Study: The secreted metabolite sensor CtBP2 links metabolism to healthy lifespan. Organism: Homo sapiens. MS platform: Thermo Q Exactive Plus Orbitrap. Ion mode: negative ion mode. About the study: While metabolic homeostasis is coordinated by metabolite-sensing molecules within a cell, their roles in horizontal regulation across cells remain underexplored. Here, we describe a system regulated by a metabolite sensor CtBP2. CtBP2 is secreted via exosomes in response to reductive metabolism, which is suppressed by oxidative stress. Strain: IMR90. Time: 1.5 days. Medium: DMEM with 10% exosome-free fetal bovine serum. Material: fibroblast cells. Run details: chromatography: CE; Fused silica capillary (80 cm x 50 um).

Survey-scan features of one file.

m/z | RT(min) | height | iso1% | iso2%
176.936 | 11.30 | 4.0e4 | - | -
494.969 | 11.30 | 1.5e4 | - | -
444.972 | 11.30 | 1.3e4 | - | -
544.966 | 11.30 | 1.1e4 | - | -
423.161 | 11.30 | 6.7e3 | - | -
409.145 | 11.30 | 6.1e3 | 20 | -
437.176 | 11.30 | 5.2e3 | - | -
76.970 | 11.34 | 1.7e4 | - | -
368.999 | 11.35 | 2.1e4 | 9 | -
608.836 | 11.35 | 5.0e3 | - | -
176.936 | 11.36 | 4.2e4 | - | -
183.996 | 11.36 | 6.9e3 | - | -
338.988 | 11.38 | 6.1e4 | 7 | 2
174.947 | 11.38 | 4.2e4 | - | -
108.996 | 11.38 | 3.4e4 | - | -
534.942 | 11.38 | 6.5e3 | - | -
436.965 | 11.39 | 2.0e4 | 9 | -
168.991 | 11.39 | 1.9e4 | - | -
96.960 | 11.39 | 7.6e3 | - | -
80.963 | 11.39 | 5.6e3 | - | -
94.981 | 11.43 | 4.8e4 | - | -
75.562 | 11.43 | 1.8e4 | - | -
181.072 | 11.43 | 3.6e4 | - | -
229.046 | 11.44 | 2.4e4 | - | -
352.890 | 11.44 | 5.9e3 | - | -
345.034 | 11.45 | 2.1e4 | 9 | -
540.987 | 11.45 | 6.9e3 | 17 | -
247.057 | 11.46 | 8.0e4 | 9 | 2
113.036 | 11.46 | 1.3e4 | - | -
638.964 | 11.46 | 5.5e3 | - | -
108.996 | 11.47 | 3.5e4 | - | -
443.011 | 11.47 | 7.9e3 | - | -
80.963 | 11.47 | 5.6e3 | - | -
123.025 | 11.48 | 1.4e4 | - | -
176.936 | 11.50 | 4.4e4 | - | -
181.072 | 11.51 | 3.5e4 | - | -
76.970 | 11.51 | 1.6e4 | - | -
176.936 | 11.52 | 3.5e4 | - | -
75.562 | 11.55 | 2.0e4 | - | -
76.970 | 11.56 | 1.6e4 | - | -
444.972 | 11.56 | 5.4e3 | - | -
494.969 | 11.56 | 5.2e3 | - | -
94.981 | 11.56 | 4.1e4 | - | -
259.022 | 11.56 | 8.4e3 | 9 | -
94.981 | 11.59 | 4.4e4 | - | -
98.974 | 11.60 | 7.6e3 | - | -
684.830 | 11.62 | 7.4e3 | - | -
98.974 | 11.62 | 8.6e3 | - | -
368.999 | 11.67 | 6.6e4 | - | -
94.981 | 11.68 | 4.9e4 | - | -
76.970 | 11.68 | 1.6e4 | - | -
564.953 | 11.68 | 7.9e3 | - | -
183.996 | 11.68 | 3.4e4 | 4 | -
466.976 | 11.68 | 1.0e4 | 12 | -
75.562 | 11.69 | 2.1e4 | - | -
370.002 | 11.69 | 5.8e3 | - | -
279.048 | 11.70 | 1.6e5 | - | -
241.093 | 11.70 | 1.5e5 | 9 | -
377.025 | 11.70 | 6.3e4 | - | -
475.002 | 11.70 | 7.3e3 | - | -
163.061 | 11.70 | 5.6e3 | - | -
94.981 | 11.73 | 5.0e4 | - | -
176.936 | 11.75 | 4.1e4 | - | -
168.991 | 11.75 | 1.7e4 | - | -
209.030 | 11.75 | 9.0e3 | - | -
75.562 | 11.78 | 2.0e4 | - | -
76.970 | 11.79 | 1.6e4 | - | -
317.099 | 11.79 | 7.5e3 | 13 | -
94.981 | 11.80 | 4.7e4 | - | -
108.996 | 11.80 | 4.0e4 | - | -
98.974 | 11.80 | 7.5e3 | - | -
182.075 | 11.80 | 6.8e3 | 23 | -
852.819 | 11.81 | 7.0e3 | - | -
176.936 | 11.82 | 3.7e4 | - | -
174.041 | 11.82 | 1.5e4 | - | -
168.991 | 11.83 | 2.3e5 | - | -
534.942 | 11.85 | 8.2e4 | 8 | 4
632.919 | 11.85 | 4.5e4 | 9 | 4
678.984 | 11.85 | 1.6e4 | 18 | -
75.562 | 11.85 | 1.6e4 | - | -
436.965 | 11.86 | 1.2e5 | 7 | 3
776.962 | 11.86 | 9.2e3 | 21 | -
241.012 | 11.86 | 6.7e3 | - | -
360.970 | 11.86 | 5.5e3 | - | -
168.991 | 11.87 | 2.9e5 | 3 | -
259.022 | 11.87 | 2.7e4 | 6 | -
169.492 | 11.87 | 2.2e4 | 35 | -
730.895 | 11.87 | 1.2e4 | - | -
338.999 | 11.88 | 5.5e3 | - | -
174.041 | 11.88 | 5.8e4 | 5 | -
272.018 | 11.88 | 1.3e4 | - | -
150.978 | 11.89 | 2.0e4 | - | -
369.994 | 11.89 | 7.0e3 | - | -
96.960 | 11.90 | 6.2e3 | - | -
96.971 | 11.91 | 6.2e3 | - | -
181.072 | 11.92 | 1.5e5 | 7 | -
94.981 | 11.92 | 5.2e4 | - | -
279.048 | 11.92 | 5.0e4 | 9 | -
241.093 | 11.92 | 4.2e4 | 10 | -
108.996 | 11.92 | 3.4e4 | - | -
377.025 | 11.92 | 2.3e4 | - | -
485.043 | 11.92 | 2.3e4 | 16 | 6
273.002 | 11.92 | 1.5e4 | - | -
150.978 | 11.93 | 2.2e5 | - | -
221.999 | 11.93 | 4.1e4 | - | -
137.005 | 11.93 | 7.3e3 | - | -
151.976 | 11.94 | 2.2e4 | 16 | -
275.017 | 11.94 | 5.3e4 | 8 | 3
75.562 | 11.94 | 2.1e4 | - | -
510.477 | 11.94 | 1.5e4 | - | -
372.994 | 11.94 | 9.1e3 | - | -
923.986 | 11.94 | 8.1e3 | - | -
370.978 | 11.94 | 5.9e3 | - | -
772.000 | 11.94 | 5.7e3 | - | -
76.970 | 11.95 | 1.6e4 | - | -
470.971 | 11.95 | 6.3e3 | - | -
304.968 | 11.95 | 5.2e3 | - | -
151.980 | 11.96 | 8.2e3 | - | -
221.999 | 11.97 | 7.5e4 | 13 | 5
197.999 | 11.97 | 2.0e4 | 8 | 6
596.894 | 11.97 | 1.8e4 | 13 | -
237.994 | 11.97 | 8.7e3 | 12 | -
151.478 | 11.97 | 6.7e3 | - | -
194.004 | 11.97 | 6.3e3 | - | -
498.917 | 11.98 | 1.9e5 | 11 | 9
158.037 | 11.98 | 1.7e4 | 12 | -
224.986 | 11.98 | 9.2e3 | 11 | -
303.963 | 11.98 | 6.4e3 | - | -
387.971 | 11.98 | 5.5e3 | - | -
151.976 | 11.99 | 3.8e4 | 14 | -
400.940 | 11.99 | 3.8e4 | 9 | 10
108.996 | 12.00 | 3.5e4 | - | -
461.489 | 12.00 | 1.3e4 | - | -
510.979 | 12.00 | 5.4e3 | - | -
76.970 | 12.01 | 1.8e4 | - | -
369.976 | 12.02 | 1.3e4 | - | -
289.995 | 12.02 | 1.2e4 | - | -
94.981 | 12.03 | 4.5e4 | - | -
194.022 | 12.03 | 5.3e3 | - | -
158.925 | 12.04 | 1.2e4 | - | -
565.930 | 12.04 | 5.4e3 | - | -
76.970 | 12.06 | 1.7e4 | - | -
108.996 | 12.07 | 4.0e4 | - | -
75.562 | 12.07 | 2.1e4 | - | -
181.072 | 12.07 | 2.9e4 | - | -
80.963 | 12.07 | 5.2e3 | - | -
94.981 | 12.09 | 4.8e4 | - | -
176.936 | 12.09 | 4.2e4 | - | -
174.947 | 12.12 | 4.1e4 | - | -
112.040 | 12.12 | 1.5e4 | - | -
94.981 | 12.15 | 4.5e4 | - | -
190.018 | 12.15 | 2.8e4 | 7 | 7
287.995 | 12.16 | 3.1e4 | 7 | -
112.040 | 12.16 | 2.4e4 | 6 | -
98.974 | 12.16 | 8.5e3 | - | -
272.000 | 12.20 | 2.9e4 | - | -
385.971 | 12.20 | 1.2e4 | - | -
96.960 | 12.20 | 9.2e3 | - | -
467.953 | 12.20 | 7.2e3 | - | -
98.974 | 12.21 | 7.9e3 | - | -
409.145 | 12.21 | 5.6e3 | - | -
94.981 | 12.23 | 4.5e4 | - | -
176.936 | 12.24 | 4.5e4 | - | -
76.970 | 12.25 | 2.0e4 | - | -
303.083 | 12.27 | 5.5e3 | - | -
96.960 | 12.31 | 7.6e3 | - | -
241.012 | 12.31 | 6.3e3 | - | -
94.981 | 12.32 | 4.8e4 | - | -
158.925 | 12.34 | 1.2e4 | - | -
80.963 | 12.34 | 6.3e3 | - | -
176.936 | 12.39 | 4.6e4 | - | -
108.996 | 12.40 | 3.6e4 | - | -
76.970 | 12.42 | 1.5e4 | - | -
370.989 | 12.44 | 6.7e3 | - | -
175.036 | 12.45 | 1.8e4 | - | -
273.013 | 12.45 | 5.2e3 | - | -
132.030 | 12.45 | 6.8e3 | - | -
505.978 | 12.46 | 4.8e4 | 12 | 6
252.486 | 12.46 | 3.6e4 | 5 | -
432.970 | 12.46 | 1.1e4 | - | -
215.981 | 12.47 | 8.8e3 | - | -
530.947 | 12.47 | 5.6e3 | - | -
96.960 | 12.48 | 8.5e3 | - | -
134.047 | 12.48 | 5.2e3 | - | -
161.045 | 12.51 | 3.9e4 | - | -
94.981 | 12.51 | 4.7e4 | - | -
259.022 | 12.52 | 9.1e3 | - | -
161.045 | 12.53 | 3.8e4 | 6 | -
80.963 | 12.53 | 6.3e3 | - | -
176.936 | 12.54 | 4.2e4 | - | -
174.947 | 12.57 | 4.5e4 | - | -
181.072 | 12.57 | 2.3e4 | - | -
76.970 | 12.57 | 1.8e4 | - | -
110.985 | 12.58 | 2.5e4 | - | -
208.962 | 12.58 | 1.4e4 | - | -
306.939 | 12.58 | 1.0e4 | - | -
308.978 | 12.59 | 1.1e4 | - | -
404.916 | 12.59 | 6.8e3 | - | -
418.955 | 12.59 | 5.3e3 | - | -
406.955 | 12.59 | 5.3e3 | - | -
